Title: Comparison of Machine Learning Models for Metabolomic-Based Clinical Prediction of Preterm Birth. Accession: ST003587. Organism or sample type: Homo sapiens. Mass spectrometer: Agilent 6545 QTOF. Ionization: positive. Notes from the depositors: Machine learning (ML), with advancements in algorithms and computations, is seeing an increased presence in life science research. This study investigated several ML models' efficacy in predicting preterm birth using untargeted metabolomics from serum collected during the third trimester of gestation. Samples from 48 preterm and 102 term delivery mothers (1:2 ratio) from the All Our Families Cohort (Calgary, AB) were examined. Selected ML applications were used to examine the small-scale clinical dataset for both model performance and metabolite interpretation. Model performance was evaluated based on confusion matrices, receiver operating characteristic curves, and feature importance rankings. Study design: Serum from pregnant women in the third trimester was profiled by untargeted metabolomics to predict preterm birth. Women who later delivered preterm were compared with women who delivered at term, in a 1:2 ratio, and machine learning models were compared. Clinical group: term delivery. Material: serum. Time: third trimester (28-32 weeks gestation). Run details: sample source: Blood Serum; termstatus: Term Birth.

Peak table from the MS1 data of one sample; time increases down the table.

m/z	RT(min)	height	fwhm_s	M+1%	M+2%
463.530	4.26	2.0e3	4	71	-
450.880	4.26	1.5e3	3	79	-
257.063	4.26	1.2e3	5	-	-
668.362	4.26	1.0e3	13	39	-
769.435	4.26	8.9e2	9	50	-
752.433	4.26	6.3e2	12	-	-
326.141	4.26	6.1e2	4	-	-
686.807	4.27	2.3e3	3	68	-
347.899	4.27	1.7e3	3	22	-
643.291	4.27	9.7e2	4	60	-
694.789	4.27	7.3e2	3	69	-
951.521	4.27	4.7e2	11	-	-
203.139	4.28	2.8e3	3	11	-
303.156	4.28	1.4e3	3	-	-
348.150	4.28	1.1e3	3	-	-
175.072	4.28	6.7e2	8	-	-
697.797	4.28	6.2e2	3	82	-
207.063	4.28	5.7e2	12	-	-
233.126	4.28	5.7e2	4	-	-
258.170	4.28	5.6e2	3	-	-
468.853	4.28	5.5e2	3	-	-
177.052	4.28	1.1e3	4	-	-
434.518	4.28	1.0e3	4	77	-
557.293	4.28	7.4e2	15	-	-
498.275	4.28	6.4e2	26	-	-
421.870	4.28	6.2e2	3	88	-
464.198	4.28	5.6e2	3	-	-
179.154	4.28	4.6e2	2	-	-
314.217	4.29	2.3e3	3	17	-
768.848	4.29	5.1e2	4	91	-
208.095	4.29	1.3e3	3	-	-
297.190	4.29	9.9e2	3	-	-
654.370	4.29	8.1e2	13	-	-
372.220	4.29	7.9e2	8	45	-
169.086	4.29	6.6e2	6	-	-
889.513	4.29	5.5e2	11	-	-
245.135	4.30	1.2e3	4	-	-
513.268	4.30	6.2e2	11	-	-
175.034	4.30	2.0e3	8	-	-
194.115	4.30	1.8e3	3	-	-
